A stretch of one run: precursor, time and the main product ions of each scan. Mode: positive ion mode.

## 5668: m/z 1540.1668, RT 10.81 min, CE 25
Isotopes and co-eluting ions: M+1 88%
strong (>30%): 184.073
medium (5-30%): 788.615
weak (<5%): 86.097 125.000 185.076 722.549 762.601 781.622

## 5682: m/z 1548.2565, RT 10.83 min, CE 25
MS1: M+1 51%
strong (>30%): 184.073
medium (5-30%): 185.076 788.615
weak (<5%): 86.097 104.107 125.000 198.089 759.639 760.641 789.619 1548.238

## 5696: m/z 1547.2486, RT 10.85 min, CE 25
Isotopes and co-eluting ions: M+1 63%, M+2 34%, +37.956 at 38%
strong (>30%): 184.073
medium (5-30%): 788.615
weak (<5%): 86.097 104.107 125.000 185.076 198.089 759.640 789.619 971.683 1547.237

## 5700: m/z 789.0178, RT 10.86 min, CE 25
strong (>30%): 184.073
weak (<5%): 86.097 125.000

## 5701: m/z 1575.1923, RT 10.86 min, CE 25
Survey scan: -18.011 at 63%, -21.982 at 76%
strong (>30%): 184.073
medium (5-30%): 185.076 788.615
weak (<5%): 86.097 104.107 125.000 198.089 786.598 787.602 789.618

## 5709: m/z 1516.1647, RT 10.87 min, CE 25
strong (>30%): 184.073
medium (5-30%): 788.615
weak (<5%): 86.097 125.000 762.602

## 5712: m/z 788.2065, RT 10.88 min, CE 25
strong (>30%): 184.073
weak (<5%): 86.097 125.000

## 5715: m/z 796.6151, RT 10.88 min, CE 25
strong (>30%): 655.564
weak (<5%): 81.070 83.086 85.102 91.055 93.070 95.086 97.101 105.070 109.101 119.085 123.117 133.101 184.073 203.179 267.268 341.304 358.309

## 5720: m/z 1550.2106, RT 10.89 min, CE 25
strong (>30%): 184.073
medium (5-30%): 185.076 762.600 763.602 788.615 789.618
weak (<5%): 86.097 125.000 198.089 613.554 614.558 655.565 656.569

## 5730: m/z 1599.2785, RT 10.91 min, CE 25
strong (>30%): 184.073
medium (5-30%): 185.076
weak (<5%): 86.097 104.107 125.000 198.089 788.615 789.618 811.671 812.673

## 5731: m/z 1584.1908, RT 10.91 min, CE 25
strong (>30%): 184.073
medium (5-30%): 788.614
weak (<5%): 86.097 125.000

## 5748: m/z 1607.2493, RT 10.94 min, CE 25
strong (>30%): 184.073
medium (5-30%): 185.076
weak (<5%): 86.097 125.000 146.982 627.532 655.565 810.597 811.655 812.674

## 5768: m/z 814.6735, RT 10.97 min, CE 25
strong (>30%): 184.073
weak (<5%): 86.097 125.000

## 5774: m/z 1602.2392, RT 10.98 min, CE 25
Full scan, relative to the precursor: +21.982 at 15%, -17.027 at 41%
strong (>30%): 184.073
medium (5-30%): 185.076 788.615 789.618 814.631 815.634
weak (<5%): 86.097 104.107 125.000 198.089

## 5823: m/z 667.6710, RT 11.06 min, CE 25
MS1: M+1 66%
strong (>30%): 102.128
weak (<5%): 264.268 548.538

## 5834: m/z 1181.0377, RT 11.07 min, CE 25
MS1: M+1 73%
strong (>30%): 588.531 615.495
weak (<5%): 147.126

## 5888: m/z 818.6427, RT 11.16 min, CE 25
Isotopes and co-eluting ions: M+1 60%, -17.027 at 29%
strong (>30%): 184.073
weak (<5%): 86.097 125.000 185.076 186.077 633.583 677.547 818.649

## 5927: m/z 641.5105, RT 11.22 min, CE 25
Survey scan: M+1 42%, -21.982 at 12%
strong (>30%): 641.509
weak (<5%): 301.229 303.229 337.273 339.289 359.255 361.270

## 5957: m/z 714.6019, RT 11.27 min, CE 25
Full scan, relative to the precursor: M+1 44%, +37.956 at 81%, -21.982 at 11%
strong (>30%): 81.070 83.050 95.086 121.101 135.116 184.073 241.904 264.267 337.273 339.288 340.294 419.316

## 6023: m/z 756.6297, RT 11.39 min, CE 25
strong (>30%): 184.073
medium (5-30%): 264.268 615.570
weak (<5%): 85.102 86.097 125.000 146.981 252.268 282.278 551.502 573.484 576.570 697.477 738.626

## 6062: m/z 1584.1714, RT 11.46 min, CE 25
strong (>30%): 184.073 385.273 386.276 389.304 390.307 392.291 420.323
medium (5-30%): 79.055 81.070 91.055 93.070 95.086 121.101 393.295 421.326 639.572 640.572 663.570

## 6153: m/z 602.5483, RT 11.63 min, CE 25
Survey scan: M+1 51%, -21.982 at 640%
strong (>30%): 602.546
weak (<5%): 81.070 83.086 95.086 97.101 109.101

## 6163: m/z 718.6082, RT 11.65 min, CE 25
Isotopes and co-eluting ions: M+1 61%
strong (>30%): 184.073
weak (<5%): 86.097 125.000 577.514

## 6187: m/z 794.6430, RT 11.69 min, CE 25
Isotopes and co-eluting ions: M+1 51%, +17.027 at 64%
strong (>30%): 184.073
medium (5-30%): 653.545
weak (<5%): 86.097 125.000 197.081 794.640

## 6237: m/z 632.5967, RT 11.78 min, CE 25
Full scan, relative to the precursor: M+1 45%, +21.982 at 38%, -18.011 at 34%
strong (>30%): 250.252
medium (5-30%): 238.252 262.252 264.268 268.263 596.576 614.586
weak (<5%): 95.086 248.236 252.268 278.284 280.262 282.278 584.576

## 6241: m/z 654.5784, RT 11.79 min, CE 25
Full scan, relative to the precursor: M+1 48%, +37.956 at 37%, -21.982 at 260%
strong (>30%): 654.577
weak (<5%): 81.070 95.086 109.101 301.234 313.272 314.276 341.305 342.306 636.585

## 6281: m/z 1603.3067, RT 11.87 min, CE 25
strong (>30%): 184.073
medium (5-30%): 790.631
weak (<5%): 86.097 104.107 125.000 184.112 185.076 198.089 813.682 973.696 1603.310

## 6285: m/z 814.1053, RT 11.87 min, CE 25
strong (>30%): 184.073
weak (<5%): 86.097 125.000

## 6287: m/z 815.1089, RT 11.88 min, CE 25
strong (>30%): 184.073
medium (5-30%): 185.076
weak (<5%): 86.097 125.000

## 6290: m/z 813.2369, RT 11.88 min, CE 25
strong (>30%): 184.073
weak (<5%): 86.097 125.000

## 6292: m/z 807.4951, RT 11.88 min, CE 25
strong (>30%): 184.073
medium (5-30%): 185.076
weak (<5%): 86.097 125.000 361.272 362.274 387.290 388.290 666.590

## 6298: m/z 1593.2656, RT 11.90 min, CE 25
strong (>30%): 184.073
medium (5-30%): 813.683
weak (<5%): 86.097 125.000

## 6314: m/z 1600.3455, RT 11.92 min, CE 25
strong (>30%): 184.073
medium (5-30%): 185.076
weak (<5%): 86.097 104.107 125.000 198.089 787.667 788.670 813.682 814.686

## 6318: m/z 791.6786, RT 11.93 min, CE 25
strong (>30%): 184.073
medium (5-30%): 185.076 186.077
weak (<5%): 86.097 125.000 187.081

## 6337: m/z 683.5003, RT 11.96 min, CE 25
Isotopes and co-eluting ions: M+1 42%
strong (>30%): 301.237 647.614 665.620 683.497
medium (5-30%): 95.087 123.117 278.192 359.028 359.693 370.772 425.391

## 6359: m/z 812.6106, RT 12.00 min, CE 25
strong (>30%): 184.073
medium (5-30%): 86.097 146.981 185.076 341.304 627.531 629.599 753.584
weak (<5%): 81.070 85.102 95.086 119.085 125.000 186.077 203.179 607.565 628.592 752.584

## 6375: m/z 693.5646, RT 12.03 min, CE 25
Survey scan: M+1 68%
strong (>30%): 693.560
weak (<5%): 77.060 77.066 88.112

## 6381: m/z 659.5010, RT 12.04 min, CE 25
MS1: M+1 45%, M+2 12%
strong (>30%): 301.235 313.273 314.276 659.495
medium (5-30%): 121.101 144.909 467.244

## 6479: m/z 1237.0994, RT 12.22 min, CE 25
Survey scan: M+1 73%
strong (>30%): 616.563
medium (5-30%): 642.580 643.519
weak (<5%): 154.133 616.658 617.567

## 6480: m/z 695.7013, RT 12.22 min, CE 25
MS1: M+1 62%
strong (>30%): 102.128
weak (<5%): 264.268 576.568

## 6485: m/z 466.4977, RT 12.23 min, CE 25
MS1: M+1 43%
strong (>30%): 466.501
weak (<5%): 100.877 116.620 447.133

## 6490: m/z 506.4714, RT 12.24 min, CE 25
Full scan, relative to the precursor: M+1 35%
strong (>30%): 506.471
weak (<5%): 126.612

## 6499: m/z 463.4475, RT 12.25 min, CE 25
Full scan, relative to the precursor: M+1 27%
strong (>30%): 463.447
weak (<5%): 115.857 115.867 407.386

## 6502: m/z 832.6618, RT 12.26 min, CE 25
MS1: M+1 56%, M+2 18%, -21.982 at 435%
strong (>30%): 832.662
weak (<5%): 184.073 208.155 208.180 649.516

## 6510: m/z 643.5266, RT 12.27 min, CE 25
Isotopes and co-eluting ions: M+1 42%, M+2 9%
strong (>30%): 643.524
weak (<5%): 160.873 160.890 303.228 337.272 341.305 359.255

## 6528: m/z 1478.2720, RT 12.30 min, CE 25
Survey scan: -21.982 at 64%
strong (>30%): 832.662 833.666
weak (<5%): 184.074 668.595

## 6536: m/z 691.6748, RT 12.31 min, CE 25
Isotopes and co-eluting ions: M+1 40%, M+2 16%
strong (>30%): 262.253 264.268
medium (5-30%): 252.269 263.256 265.272 282.278 610.591 611.593 628.602 629.606
weak (<5%): 250.253 280.264 283.282 337.274 393.337 394.340 599.594 656.570

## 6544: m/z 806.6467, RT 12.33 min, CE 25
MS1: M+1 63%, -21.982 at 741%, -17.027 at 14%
strong (>30%): 184.073 806.647
weak (<5%): 86.097 125.000

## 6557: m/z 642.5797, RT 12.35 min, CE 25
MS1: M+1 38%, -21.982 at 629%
strong (>30%): 642.579
weak (<5%): 578.587

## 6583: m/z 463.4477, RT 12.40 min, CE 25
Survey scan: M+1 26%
strong (>30%): 463.447
weak (<5%): 115.857 115.867 177.091 292.777 301.227 407.384 445.369

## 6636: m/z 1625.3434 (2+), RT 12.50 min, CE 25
strong (>30%): 640.600 764.591 765.595 823.665 824.668
medium (5-30%): 86.097 198.089 641.603 825.672 1625.347
weak (<5%): 84.952 85.064 91.516 91.627 146.982 184.073 642.608 766.597

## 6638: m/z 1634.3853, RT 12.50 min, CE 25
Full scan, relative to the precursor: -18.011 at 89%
strong (>30%): 184.073
medium (5-30%): 801.683
weak (<5%): 86.097 104.107 125.000 185.076 198.089 640.598 764.591 765.594 802.684 823.665 824.668 833.715 1634.381

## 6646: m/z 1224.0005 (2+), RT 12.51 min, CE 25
strong (>30%): 640.600 764.592 765.595 823.665 824.668
medium (5-30%): 86.097 146.982 641.603 766.598 825.671
weak (<5%): 84.952 91.515 91.626 198.088 642.605 1624.350 1625.354 1626.346

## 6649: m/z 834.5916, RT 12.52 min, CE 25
strong (>30%): 184.073
medium (5-30%): 185.076
weak (<5%): 86.097 125.000 184.112 386.276 387.279

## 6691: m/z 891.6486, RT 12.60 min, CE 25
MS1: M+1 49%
strong (>30%): 640.600 764.591 823.665
medium (5-30%): 86.097 146.982
weak (<5%): 84.952 84.958 160.143 184.073 191.140 301.224 578.521 592.523 618.513 618.616 641.599 765.597 824.666

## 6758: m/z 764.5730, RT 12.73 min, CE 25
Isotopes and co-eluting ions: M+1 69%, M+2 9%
strong (>30%): 102.128 623.503
weak (<5%): 79.055 81.070 85.102 91.055 93.070 95.086 105.070 109.102 119.085 131.086 184.073 239.237 313.273 354.279 640.598 696.554

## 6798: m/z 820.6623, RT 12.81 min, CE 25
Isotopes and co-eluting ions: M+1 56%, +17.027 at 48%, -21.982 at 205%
strong (>30%): 820.661
weak (<5%): 184.073 205.156 205.180

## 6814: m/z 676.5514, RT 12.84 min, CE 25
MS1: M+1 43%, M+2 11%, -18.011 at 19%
strong (>30%): 333.169
weak (<5%): 85.102 99.117 104.912 168.052 193.013 264.268 301.196 301.231 333.134 351.181 374.196 393.224 658.646

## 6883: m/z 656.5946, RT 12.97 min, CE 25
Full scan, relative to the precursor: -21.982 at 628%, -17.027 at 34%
strong (>30%): 656.594
weak (<5%): 110.946 164.141 164.158 301.245

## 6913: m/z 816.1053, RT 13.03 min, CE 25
strong (>30%): 184.073
weak (<5%): 86.097 125.000

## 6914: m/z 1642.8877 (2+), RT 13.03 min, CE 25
strong (>30%): 184.073
medium (5-30%): 86.097 104.107 185.076 198.089 654.615 655.620 778.607 779.611 780.613 815.699 816.700 837.680 838.684 839.686 1642.867
weak (<5%): 1235.036 1235.535

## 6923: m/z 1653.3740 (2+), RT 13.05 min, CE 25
strong (>30%): 654.615 778.607 779.610 837.680 838.683
medium (5-30%): 86.097 655.619 780.613 839.687 1653.377
weak (<5%): 86.509 86.620 93.072 93.184 146.981 184.073 198.089 656.620

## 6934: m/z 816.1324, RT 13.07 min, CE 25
strong (>30%): 184.073
weak (<5%): 86.097 125.000 185.076

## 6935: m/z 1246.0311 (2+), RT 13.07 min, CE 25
strong (>30%): 654.615 655.618 778.607 779.610 837.680 838.683
medium (5-30%): 86.097 146.981 656.622 780.614 839.686 1653.374 1654.380
weak (<5%): 86.509 86.620 93.072 93.184 198.088

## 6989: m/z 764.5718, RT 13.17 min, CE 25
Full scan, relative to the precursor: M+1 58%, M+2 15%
strong (>30%): 102.128 623.503
weak (<5%): 79.055 81.070 83.086 85.102 91.055 93.070 95.086 105.070 109.102 117.070 119.086 131.086 184.073 239.237 313.273 354.281

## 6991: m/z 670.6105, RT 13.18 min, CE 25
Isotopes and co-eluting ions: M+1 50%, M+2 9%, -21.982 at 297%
strong (>30%): 670.610
weak (<5%): 670.339 670.823 670.876

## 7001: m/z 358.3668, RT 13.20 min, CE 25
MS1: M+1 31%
strong (>30%): 358.367
weak (<5%): 87.044 198.058 301.234 340.356

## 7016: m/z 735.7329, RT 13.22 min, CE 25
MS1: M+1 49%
strong (>30%): 88.112
medium (5-30%): 264.268
weak (<5%): 184.073 630.619

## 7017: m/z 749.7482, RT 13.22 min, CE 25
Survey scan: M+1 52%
strong (>30%): 102.128
weak (<5%): 264.268 630.616

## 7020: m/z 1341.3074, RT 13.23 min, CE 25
strong (>30%): 264.268 630.618 631.621
medium (5-30%): 252.268 265.272 282.278 612.609 613.610
weak (<5%): 92.042 264.235 264.301 283.282 301.206 301.242 600.603 601.609 712.573 1324.170

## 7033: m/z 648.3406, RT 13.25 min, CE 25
strong (>30%): 264.268
medium (5-30%): 252.268 282.278 630.618
weak (<5%): 301.215 600.605 612.607

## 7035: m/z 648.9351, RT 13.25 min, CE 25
strong (>30%): 264.268
medium (5-30%): 252.268 282.278 630.618
weak (<5%): 265.272 600.604 612.608

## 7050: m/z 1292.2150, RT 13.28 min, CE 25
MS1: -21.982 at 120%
strong (>30%): 644.594 670.610

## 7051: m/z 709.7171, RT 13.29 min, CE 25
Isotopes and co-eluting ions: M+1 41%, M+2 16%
strong (>30%): 88.112
medium (5-30%): 264.268
weak (<5%): 604.602

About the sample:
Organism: Mus musculus
Instrument: Thermo Q Exactive Plus Orbitrap
Genotype: wild type
Material: liver
Method: positive mode, reversed phase C18
Time: 3 h NAC
Treatment: 24 h fasting then N-acetylcysteine
Project: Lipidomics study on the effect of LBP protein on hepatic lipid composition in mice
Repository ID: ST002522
